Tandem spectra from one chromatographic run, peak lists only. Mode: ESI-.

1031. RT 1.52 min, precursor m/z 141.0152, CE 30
Peak,ProductMz,Height %
1,141.019,100
2,131.603,56
3,116.427,70
4,114.679,58
5,107.320,56
6,88.089,61
7,81.972,57

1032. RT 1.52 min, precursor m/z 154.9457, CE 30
Peak,ProductMz,Height %
1,154.946,100
2,154.915,1

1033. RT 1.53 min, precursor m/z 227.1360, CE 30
Peak,ProductMz,Height %
1,227.255,1
2,227.200,100

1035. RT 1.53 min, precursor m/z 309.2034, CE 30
Peak,ProductMz,Height %
1,309.204,15
2,227.200,100

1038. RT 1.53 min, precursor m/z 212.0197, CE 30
Peak,ProductMz,Height %
1,156.011,21
2,148.111,100
3,146.096,50
4,141.000,35
5,136.042,23
6,134.027,6
7,92.049,32

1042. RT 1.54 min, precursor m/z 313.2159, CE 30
Peak,ProductMz,Height %
1,313.216,100
2,274.879,1

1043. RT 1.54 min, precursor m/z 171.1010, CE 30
Peak,ProductMz,Height %
1,171.101,100
2,127.111,5
3,127.075,7
4,80.037,1

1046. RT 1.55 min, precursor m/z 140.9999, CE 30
Peak,ProductMz,Height %
1,90.068,100
2,88.823,95
3,85.168,98
4,72.603,91
5,70.508,89

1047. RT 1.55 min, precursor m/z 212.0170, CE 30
Peak,ProductMz,Height %
1,156.011,25
2,148.111,100
3,146.096,46
4,141.000,36
5,136.042,25
6,92.049,33

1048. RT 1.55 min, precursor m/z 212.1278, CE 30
Peak,ProductMz,Height %
1,156.010,21
2,148.111,100
3,146.096,45
4,141.000,35
5,136.042,21
6,134.026,7
7,92.049,31

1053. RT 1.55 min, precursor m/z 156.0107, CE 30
Peak,ProductMz,Height %
1,156.011,100
2,92.049,45
3,79.979,4
4,78.972,2

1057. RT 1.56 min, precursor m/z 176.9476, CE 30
Peak,ProductMz,Height %
1,176.948,19
2,158.937,9
3,156.941,100
4,94.979,6

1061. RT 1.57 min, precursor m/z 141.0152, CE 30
Peak,ProductMz,Height %
1,112.638,100
2,93.480,85
3,78.936,99
4,78.337,90

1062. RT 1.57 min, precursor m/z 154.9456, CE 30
Peak,ProductMz,Height %
1,154.946,100
2,101.941,1
3,84.071,1

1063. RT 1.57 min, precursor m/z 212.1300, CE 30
Peak,ProductMz,Height %
1,156.011,25
2,148.111,100
3,146.096,49
4,141.000,33
5,136.042,26
6,134.026,7
7,92.049,30

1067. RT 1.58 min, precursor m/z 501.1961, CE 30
Peak,ProductMz,Height %
1,327.231,30
2,283.242,12
3,201.214,4
4,172.956,100
5,154.946,80

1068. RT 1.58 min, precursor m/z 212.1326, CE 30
Peak,ProductMz,Height %
1,156.011,25
2,148.111,100
3,146.096,50
4,141.000,31
5,136.042,26
6,134.027,5
7,92.049,31

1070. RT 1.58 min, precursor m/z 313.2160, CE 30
Peak,ProductMz,Height %
1,313.216,100
2,78.302,1

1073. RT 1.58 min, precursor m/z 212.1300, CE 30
Peak,ProductMz,Height %
1,156.011,20
2,148.111,100
3,146.096,45
4,141.000,33
5,136.042,22
6,134.027,5
7,92.049,30

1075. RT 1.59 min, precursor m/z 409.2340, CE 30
Peak,ProductMz,Height %
1,409.234,37
2,391.233,24
3,327.232,100
4,313.216,42
5,283.242,58
6,229.195,8

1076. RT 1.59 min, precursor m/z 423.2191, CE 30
Peak,ProductMz,Height %
1,327.232,100
2,283.242,44
3,215.210,10
4,199.388,34
5,188.504,10
6,146.779,9
7,101.574,9
8,88.311,9
9,70.312,10

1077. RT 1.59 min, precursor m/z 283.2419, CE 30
Peak,ProductMz,Height %
1,283.240,100
2,229.192,2
3,201.215,2
4,191.178,1
5,117.069,2
6,107.085,1
7,88.866,1

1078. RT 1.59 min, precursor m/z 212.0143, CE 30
Peak,ProductMz,Height %
1,212.011,8
2,156.011,28
3,148.111,100
4,146.096,48
5,141.000,31
6,136.042,22
7,134.026,6
8,92.049,33

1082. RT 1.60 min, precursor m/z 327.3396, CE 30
Peak,ProductMz,Height %
1,283.242,100
2,249.185,7
3,229.195,24

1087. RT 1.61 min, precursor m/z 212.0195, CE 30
Peak,ProductMz,Height %
1,156.011,23
2,148.111,100
3,146.096,54
4,141.000,40
5,136.042,22
6,92.049,33

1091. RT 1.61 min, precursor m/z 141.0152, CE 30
Peak,ProductMz,Height %
1,126.121,100
2,95.377,86
3,76.707,82

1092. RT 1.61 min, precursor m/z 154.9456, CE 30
Peak,ProductMz,Height %
1,154.946,100

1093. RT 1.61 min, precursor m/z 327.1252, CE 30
Peak,ProductMz,Height %
1,283.242,100
2,249.184,4
3,229.193,23
4,177.163,5

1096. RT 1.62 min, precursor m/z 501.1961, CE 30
Peak,ProductMz,Height %
1,327.231,35
2,283.242,10
3,172.956,100
4,154.946,69

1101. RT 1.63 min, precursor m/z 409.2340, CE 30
Peak,ProductMz,Height %
1,409.237,37
2,391.232,50
3,390.858,5
4,327.273,5
5,327.232,100
6,283.242,42
7,229.195,5
8,201.205,5

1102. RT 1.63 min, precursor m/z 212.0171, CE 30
Peak,ProductMz,Height %
1,198.173,5
2,156.011,26
3,148.111,100
4,146.096,47
5,141.000,37
6,136.042,23
7,134.026,6
8,92.049,36

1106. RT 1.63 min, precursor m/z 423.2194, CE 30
Peak,ProductMz,Height %
1,393.356,57
2,327.233,92
3,202.016,63
4,201.211,100

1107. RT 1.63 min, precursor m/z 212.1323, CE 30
Peak,ProductMz,Height %
1,156.011,26
2,148.111,100
3,146.096,51
4,141.000,34
5,136.042,24
6,134.026,5
7,92.049,35

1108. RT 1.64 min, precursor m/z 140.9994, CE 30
Peak,ProductMz,Height %
1,123.244,98
2,92.871,100

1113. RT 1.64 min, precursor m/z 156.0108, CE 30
Peak,ProductMz,Height %
1,156.011,100
2,92.049,47
3,79.980,4

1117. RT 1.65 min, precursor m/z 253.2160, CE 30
Peak,ProductMz,Height %
1,253.299,1
2,253.216,100
3,253.152,1

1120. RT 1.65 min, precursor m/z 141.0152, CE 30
Peak,ProductMz,Height %
1,141.019,100

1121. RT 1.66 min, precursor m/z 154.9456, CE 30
Peak,ProductMz,Height %
1,154.946,100

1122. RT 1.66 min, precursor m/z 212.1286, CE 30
Peak,ProductMz,Height %
1,156.011,23
2,148.111,100
3,146.096,50
4,141.000,34
5,136.042,25
6,92.049,28

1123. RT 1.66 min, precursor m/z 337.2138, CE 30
Peak,ProductMz,Height %
1,318.888,11
2,276.942,6
3,274.881,7
4,254.905,100
5,246.983,5
6,235.777,5
7,194.938,6
8,176.927,6
9,172.957,9
10,92.860,5

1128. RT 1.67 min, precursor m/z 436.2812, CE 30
Peak,ProductMz,Height %
1,436.282,100
2,260.027,2
3,239.237,24
4,196.037,39
5,169.070,2
6,152.995,3
7,140.010,24
8,78.957,28

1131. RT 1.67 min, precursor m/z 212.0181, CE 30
Peak,ProductMz,Height %
1,156.011,22
2,148.111,100
3,146.096,50
4,141.000,32
5,136.042,23
6,134.027,5
7,92.049,33

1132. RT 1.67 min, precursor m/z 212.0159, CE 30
Peak,ProductMz,Height %
1,156.011,21
2,148.111,100
3,146.096,45
4,141.000,36
5,136.042,22
6,134.026,5
7,92.049,33

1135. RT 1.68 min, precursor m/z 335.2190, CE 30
Peak,ProductMz,Height %
1,335.219,15
2,253.216,100

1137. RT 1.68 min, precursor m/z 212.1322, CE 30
Peak,ProductMz,Height %
1,156.011,24
2,148.112,100
3,146.096,53
4,141.000,32
5,136.042,25
6,134.026,5
7,92.049,29

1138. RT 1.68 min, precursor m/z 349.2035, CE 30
Peak,ProductMz,Height %
1,253.216,100
2,227.201,16

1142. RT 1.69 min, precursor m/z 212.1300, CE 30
Peak,ProductMz,Height %
1,156.011,24
2,148.111,100
3,146.096,53
4,141.000,35
5,136.042,24
6,134.026,7
7,92.049,35

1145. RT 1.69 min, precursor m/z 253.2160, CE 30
Peak,ProductMz,Height %
1,253.278,1
2,253.216,100
3,253.152,1
4,253.137,1

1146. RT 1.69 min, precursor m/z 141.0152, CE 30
Peak,ProductMz,Height %
1,100.055,100
2,87.901,89
3,78.920,96

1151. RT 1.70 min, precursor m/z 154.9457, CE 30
Peak,ProductMz,Height %
1,154.946,100
2,110.150,1

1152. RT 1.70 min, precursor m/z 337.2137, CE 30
Peak,ProductMz,Height %
1,318.887,12
2,284.826,5
3,276.943,7
4,274.879,6
5,255.227,6
6,254.906,100
7,194.939,9
8,176.928,6
9,172.956,10

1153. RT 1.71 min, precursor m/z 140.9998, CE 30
Peak,ProductMz,Height %
1,116.271,100
2,104.781,99

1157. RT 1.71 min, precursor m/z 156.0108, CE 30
Peak,ProductMz,Height %
1,156.011,100
2,92.049,38
3,79.980,2

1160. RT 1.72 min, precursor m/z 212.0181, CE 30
Peak,ProductMz,Height %
1,156.011,22
2,148.111,100
3,146.096,46
4,141.000,32
5,136.042,22
6,134.027,5
7,92.049,30

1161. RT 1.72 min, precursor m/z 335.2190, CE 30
Peak,ProductMz,Height %
1,335.218,13
2,253.216,100

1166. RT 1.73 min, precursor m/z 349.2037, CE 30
Peak,ProductMz,Height %
1,253.216,100
2,201.206,4

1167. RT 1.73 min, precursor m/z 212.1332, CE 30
Peak,ProductMz,Height %
1,156.011,22
2,148.111,100
3,146.096,49
4,141.000,31
5,136.042,22
6,134.026,6
7,92.049,31

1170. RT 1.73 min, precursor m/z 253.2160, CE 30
Peak,ProductMz,Height %
1,253.216,100
2,253.151,1

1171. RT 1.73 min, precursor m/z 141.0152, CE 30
Peak,ProductMz,Height %
1,98.530,100
2,97.509,94
3,78.763,88
4,70.373,88

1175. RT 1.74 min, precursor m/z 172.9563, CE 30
Peak,ProductMz,Height %
1,172.956,19
2,154.946,100

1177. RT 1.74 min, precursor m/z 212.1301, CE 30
Peak,ProductMz,Height %
1,156.011,26
2,148.111,100
3,146.096,50
4,141.000,37
5,136.042,25
6,134.026,5
7,92.049,31

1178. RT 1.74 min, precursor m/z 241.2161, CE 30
Peak,ProductMz,Height %
1,241.216,100
2,172.957,1

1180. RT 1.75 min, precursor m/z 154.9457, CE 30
Peak,ProductMz,Height %
1,154.946,100
2,76.969,1
3,72.991,1

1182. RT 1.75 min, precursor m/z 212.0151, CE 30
Peak,ProductMz,Height %
1,156.011,22
2,148.111,100
3,146.096,48
4,141.000,34
5,136.042,22
6,92.049,34

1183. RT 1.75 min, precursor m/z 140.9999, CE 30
Peak,ProductMz,Height %
1,113.050,100
2,108.093,86
3,101.114,80
4,99.879,81
5,92.077,97
6,87.878,92
7,85.920,79
8,78.985,88
9,76.004,98
10,74.977,84

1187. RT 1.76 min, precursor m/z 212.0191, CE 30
Peak,ProductMz,Height %
1,156.011,23
2,148.111,100
3,146.096,50
4,141.000,33
5,136.042,22
6,134.026,5
7,92.049,34

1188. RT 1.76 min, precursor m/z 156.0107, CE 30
Peak,ProductMz,Height %
1,156.011,100
2,92.049,50
3,79.979,2
4,78.972,2

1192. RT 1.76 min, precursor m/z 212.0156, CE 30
Peak,ProductMz,Height %
1,156.011,21
2,148.111,100
3,146.096,48
4,141.000,33
5,136.042,22
6,134.026,6
7,92.049,32

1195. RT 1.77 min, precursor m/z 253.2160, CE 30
Peak,ProductMz,Height %
1,253.279,1
2,253.216,100
3,253.138,1

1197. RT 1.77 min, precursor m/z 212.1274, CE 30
Peak,ProductMz,Height %
1,197.926,4
2,156.011,23
3,148.111,100
4,146.096,49
5,141.000,37
6,136.042,22
7,134.026,5
8,92.049,32

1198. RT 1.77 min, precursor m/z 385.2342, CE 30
Peak,ProductMz,Height %
1,385.236,13
2,303.232,100
3,259.241,8

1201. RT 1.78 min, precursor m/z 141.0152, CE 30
Peak,ProductMz,Height %
1,141.019,100
2,115.672,52
3,103.687,48
4,95.642,55

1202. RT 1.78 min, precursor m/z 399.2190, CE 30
Peak,ProductMz,Height %
1,303.232,100
2,197.124,10
3,197.102,7

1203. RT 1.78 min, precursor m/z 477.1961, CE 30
Peak,ProductMz,Height %
1,303.232,46
2,172.956,100
3,154.946,72

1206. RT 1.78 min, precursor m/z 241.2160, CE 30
Peak,ProductMz,Height %
1,241.275,1
2,241.216,100
3,240.868,2

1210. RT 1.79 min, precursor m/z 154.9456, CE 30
Peak,ProductMz,Height %
1,154.946,100
2,131.696,1
3,77.738,1
4,76.503,1

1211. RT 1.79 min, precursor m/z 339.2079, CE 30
Peak,ProductMz,Height %
1,329.871,36
2,304.216,100
3,241.216,81
4,231.067,35
5,153.874,33
6,92.106,31
7,73.995,36

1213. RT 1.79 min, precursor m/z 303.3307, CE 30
Peak,ProductMz,Height %
1,285.221,11
2,259.242,100
3,205.195,18

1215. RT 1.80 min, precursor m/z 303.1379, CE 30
Peak,ProductMz,Height %
1,259.242,100
2,231.210,7
3,205.195,24
4,198.201,13
5,191.104,4
6,83.049,5

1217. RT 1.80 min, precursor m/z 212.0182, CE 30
Peak,ProductMz,Height %
1,156.011,26
2,148.111,100
3,146.096,49
4,141.000,34
5,136.042,27
6,134.026,7
7,92.049,34

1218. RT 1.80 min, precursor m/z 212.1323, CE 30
Peak,ProductMz,Height %
1,156.011,23
2,148.111,100
3,146.096,46
4,141.000,32
5,136.042,22
6,134.027,6
7,92.049,31

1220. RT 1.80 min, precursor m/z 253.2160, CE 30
Peak,ProductMz,Height %
1,253.216,100
2,198.078,1

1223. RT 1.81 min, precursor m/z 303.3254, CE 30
Peak,ProductMz,Height %
1,301.216,5
2,285.220,9
3,259.242,100
4,205.194,25

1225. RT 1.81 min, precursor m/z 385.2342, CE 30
Peak,ProductMz,Height %
1,385.234,18
2,303.232,100
3,259.242,8

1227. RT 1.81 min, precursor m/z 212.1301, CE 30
Peak,ProductMz,Height %
1,199.029,5
2,156.011,26
3,148.111,100
4,146.096,54
5,141.000,38
6,136.042,27
7,134.026,8
8,92.049,35

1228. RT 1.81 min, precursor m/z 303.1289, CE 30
Peak,ProductMz,Height %
1,259.242,100
2,231.211,6
3,205.195,25
4,151.141,5

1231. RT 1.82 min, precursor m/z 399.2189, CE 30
Peak,ProductMz,Height %
1,303.231,100
2,259.242,7

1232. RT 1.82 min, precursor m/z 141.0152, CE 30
Peak,ProductMz,Height %
1,133.074,100
2,92.081,100

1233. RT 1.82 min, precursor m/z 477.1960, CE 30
Peak,ProductMz,Height %
1,303.232,50
2,172.956,100
3,154.946,73

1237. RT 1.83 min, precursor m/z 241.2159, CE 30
Peak,ProductMz,Height %
1,241.275,1
2,241.216,100
3,240.869,5

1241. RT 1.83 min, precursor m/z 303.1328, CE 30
Peak,ProductMz,Height %
1,285.222,8
2,259.242,100
3,205.194,32
4,83.049,6

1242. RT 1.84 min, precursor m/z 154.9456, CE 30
Peak,ProductMz,Height %
1,154.946,100
2,85.095,1

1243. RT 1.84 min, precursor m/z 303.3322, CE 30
Peak,ProductMz,Height %
1,285.221,6
2,259.242,100
3,205.195,19

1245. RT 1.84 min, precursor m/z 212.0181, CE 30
Peak,ProductMz,Height %
1,156.011,24
2,148.111,100
3,146.096,48
4,141.000,34
5,136.042,22
6,134.026,5
7,92.049,31

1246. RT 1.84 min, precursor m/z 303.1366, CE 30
Peak,ProductMz,Height %
1,285.221,11
2,259.243,100
3,205.194,31

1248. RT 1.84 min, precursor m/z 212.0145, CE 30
Peak,ProductMz,Height %
1,156.011,21
2,148.111,100
3,146.096,47
4,141.000,34
5,136.042,21
6,134.026,6
7,92.049,35

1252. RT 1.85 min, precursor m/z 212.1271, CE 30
Peak,ProductMz,Height %
1,156.011,21
2,148.111,100
3,146.096,44
4,141.000,29
5,136.042,24
6,134.026,5
7,92.049,28

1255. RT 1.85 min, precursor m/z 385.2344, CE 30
Peak,ProductMz,Height %
1,385.234,17
2,303.232,100
3,259.243,8

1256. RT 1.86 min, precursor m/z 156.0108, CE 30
Peak,ProductMz,Height %
1,156.011,100
2,92.049,48
3,79.980,2

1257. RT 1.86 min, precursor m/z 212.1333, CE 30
Peak,ProductMz,Height %
1,156.011,19
2,148.111,100
3,146.096,47
4,141.000,31
5,136.042,22
6,134.026,5
7,92.049,31

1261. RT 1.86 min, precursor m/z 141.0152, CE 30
Peak,ProductMz,Height %
1,110.902,100
2,94.599,94

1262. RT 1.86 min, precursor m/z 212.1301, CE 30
Peak,ProductMz,Height %
1,156.011,20
2,148.111,100
3,146.096,47
4,141.000,33
5,136.042,23
6,92.049,26

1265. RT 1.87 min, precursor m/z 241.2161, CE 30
Peak,ProductMz,Height %
1,241.275,1
2,241.216,100
3,241.140,1
4,240.869,1

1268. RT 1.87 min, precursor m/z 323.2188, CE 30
Peak,ProductMz,Height %
1,323.219,16
2,254.907,4
3,241.216,100

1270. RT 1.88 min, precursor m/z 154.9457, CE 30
Peak,ProductMz,Height %
1,154.946,100
2,136.936,1
3,95.132,1
4,72.991,1

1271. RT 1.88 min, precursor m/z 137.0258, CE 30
Peak,ProductMz,Height %
1,118.505,6
2,94.979,100
3,76.968,14

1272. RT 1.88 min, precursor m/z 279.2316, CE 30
Peak,ProductMz,Height %
1,279.303,1
2,279.232,100
3,279.161,1

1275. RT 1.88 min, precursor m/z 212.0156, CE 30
Peak,ProductMz,Height %
1,212.015,6
2,156.011,22
3,148.111,100
4,146.096,53
5,141.000,34
6,136.042,21
7,134.026,5
8,92.049,30

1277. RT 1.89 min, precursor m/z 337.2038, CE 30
Peak,ProductMz,Height %
1,279.232,6
2,254.906,35
3,241.216,100

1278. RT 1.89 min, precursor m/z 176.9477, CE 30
Peak,ProductMz,Height %
1,176.948,17
2,158.937,7
3,156.941,100
4,94.979,11

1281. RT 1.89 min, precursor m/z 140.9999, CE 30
Peak,ProductMz,Height %
1,76.345,100

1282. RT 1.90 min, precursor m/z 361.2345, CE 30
Peak,ProductMz,Height %
1,361.235,17
2,279.232,100

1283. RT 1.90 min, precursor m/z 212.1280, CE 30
Peak,ProductMz,Height %
1,156.011,20
2,148.111,100
3,146.096,50
4,141.000,35
5,136.042,22
6,134.027,5
7,92.049,32

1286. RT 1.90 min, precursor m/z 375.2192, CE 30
Peak,ProductMz,Height %
1,279.232,100

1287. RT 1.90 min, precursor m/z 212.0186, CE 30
Peak,ProductMz,Height %
1,156.011,25
2,148.111,100
3,146.096,49
4,141.000,35
5,136.042,25
6,134.026,7
7,92.049,33

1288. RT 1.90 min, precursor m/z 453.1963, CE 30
Peak,ProductMz,Height %
1,279.232,25
2,172.956,100
3,154.946,68

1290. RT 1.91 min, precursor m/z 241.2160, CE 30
Peak,ProductMz,Height %
1,241.216,100
2,241.156,1

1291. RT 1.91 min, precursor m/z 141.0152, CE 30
Peak,ProductMz,Height %
1,141.019,100
2,73.630,46

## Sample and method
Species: Homo sapiens
MS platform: Thermo Q Exactive Plus Orbitrap
Material: jejunum lumen supernatant
Method: CSH, negative mode
Time: time point 17
Run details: factor: Time point 17
Dataset: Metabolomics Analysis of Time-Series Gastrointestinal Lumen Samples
